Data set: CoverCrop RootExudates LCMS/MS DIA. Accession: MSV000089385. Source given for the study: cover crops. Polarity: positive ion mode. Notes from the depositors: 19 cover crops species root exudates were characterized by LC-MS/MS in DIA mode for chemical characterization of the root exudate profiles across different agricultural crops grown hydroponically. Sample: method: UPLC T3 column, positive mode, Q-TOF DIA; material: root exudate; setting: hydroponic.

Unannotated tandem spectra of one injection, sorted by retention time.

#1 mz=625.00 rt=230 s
strong (30-100%): [437.236]
medium (5-30%): [110.097 / 112.112 / 120.081 / 122.097 / 123.081 / 177.097 / 320.222 / 321.225 / 438.239 / 451.216 / 453.211]
weak (0-5%): [91.055 / 109.068 / 115.055 / 121.094 / 133.087 / 134.096 / 135.082 / 136.077 / 137.097 / 145.062 / 152.060 / 160.111 / 175.116 / 236.165 / 238.144 / 439.242]

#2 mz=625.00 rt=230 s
strong (30-100%): [437.236]
medium (5-30%): [110.096 / 112.112 / 120.080 / 122.097 / 123.082 / 177.098 / 320.222 / 438.240 / 451.216 / 453.210]
weak (0-5%): [91.055 / 109.066 / 115.055 / 130.052 / 133.087 / 134.096 / 135.082 / 136.076 / 137.097 / 145.062 / 152.059 / 160.112 / 175.114 / 236.165 / 238.145 / 321.224 / 439.243]

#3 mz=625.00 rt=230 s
strong (30-100%): [437.236]
medium (5-30%): [112.112 / 120.081 / 122.097 / 123.082 / 177.098 / 236.164 / 320.222 / 438.240 / 451.217 / 453.211]
weak (0-5%): [91.054 / 109.068 / 110.097 / 114.056 / 115.055 / 121.091 / 134.096 / 135.083 / 136.077 / 145.062 / 146.096 / 175.115 / 212.130 / 238.145 / 253.142 / 321.224 / 439.242]

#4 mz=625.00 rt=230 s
strong (30-100%): [437.236]
medium (5-30%): [112.112 / 122.097 / 123.082 / 177.098 / 320.222 / 438.239 / 451.216 / 453.211]
weak (0-5%): [91.054 / 108.082 / 109.066 / 115.055 / 120.081 / 128.065 / 133.087 / 134.096 / 136.077 / 144.080 / 145.062 / 160.111 / 173.104 / 175.115 / 212.130 / 236.165 / 253.142 / 437.447 / 439.241]

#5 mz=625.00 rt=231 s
strong (30-100%): [437.236]
medium (5-30%): [112.112 / 122.096 / 438.240 / 453.210]
weak (0-5%): [91.054 / 109.066 / 115.055 / 120.081 / 121.097 / 123.082 / 128.064 / 133.088 / 134.096 / 135.081 / 136.077 / 145.062 / 175.114 / 177.097 / 253.142 / 320.221 / 437.448 / 439.242 / 451.216]

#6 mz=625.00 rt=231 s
strong (30-100%): [437.237]
medium (5-30%): [89.060 / 112.112 / 438.241 / 453.212]
weak (0-5%): [70.066 / 77.039 / 86.097 / 91.054 / 109.067 / 120.081 / 122.097 / 123.082 / 133.087 / 145.062 / 177.096 / 437.449 / 439.242 / 451.217 / 454.216]

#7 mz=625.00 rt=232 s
strong (30-100%): [437.236]
medium (5-30%): [112.112 / 438.240 / 451.216 / 453.210]
weak (0-5%): [91.054 / 109.068 / 120.081 / 122.097 / 123.082 / 128.065 / 133.088 / 134.097 / 135.082 / 145.063 / 175.113 / 177.098 / 192.103 / 320.222 / 437.448 / 439.242 / 454.215]

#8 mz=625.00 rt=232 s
strong (30-100%): [437.236]
medium (5-30%): [112.112 / 122.096 / 123.082 / 177.098 / 438.240 / 451.216 / 453.211]
weak (0-5%): [91.055 / 105.070 / 108.081 / 109.067 / 114.056 / 115.054 / 120.081 / 121.091 / 128.065 / 133.088 / 134.097 / 135.082 / 145.062 / 146.097 / 160.112 / 175.114 / 192.103 / 236.130 / 320.222 / 439.242]

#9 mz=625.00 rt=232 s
strong (30-100%): [437.236]
medium (5-30%): [91.054 / 105.070 / 108.081 / 109.067 / 112.112 / 114.056 / 115.055 / 120.080 / 121.089 / 122.096 / 123.082 / 128.065 / 134.097 / 135.082 / 136.078 / 145.062 / 146.096 / 150.092 / 160.112 / 175.113 / 177.096 / 192.102 / 236.130 / 320.221 / 438.240 / 451.215 / 453.211]

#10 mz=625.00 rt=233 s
strong (30-100%): [112.112 / 120.081 / 122.096 / 123.082 / 177.096 / 192.103 / 320.221 / 437.236]
medium (5-30%): [91.055 / 97.074 / 107.084 / 108.081 / 109.066 / 114.056 / 115.055 / 121.090 / 128.065 / 134.097 / 135.082 / 136.078 / 137.096 / 145.063 / 146.097 / 150.092 / 160.112 / 175.115 / 236.130 / 438.240]

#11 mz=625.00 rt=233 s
strong (30-100%): [91.054 / 97.074 / 108.081 / 112.112 / 120.081 / 122.097 / 123.082 / 134.097 / 150.093 / 177.097 / 192.103 / 320.221 / 437.236]
medium (5-30%): [109.067 / 110.097 / 114.056 / 115.055 / 121.088 / 128.064 / 130.053 / 136.077 / 145.062 / 145.095 / 146.097 / 149.091 / 160.112 / 175.116 / 242.153]

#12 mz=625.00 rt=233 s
strong (30-100%): [91.054 / 108.081 / 109.067 / 112.112 / 120.081 / 122.097 / 123.082 / 134.097 / 150.093 / 177.096 / 192.103 / 320.222]
medium (5-30%): [105.070 / 114.056 / 115.055 / 121.090 / 128.063 / 135.082 / 137.097 / 145.062 / 145.095 / 146.096 / 160.111 / 164.108 / 175.116 / 189.090 / 242.153 / 437.236]
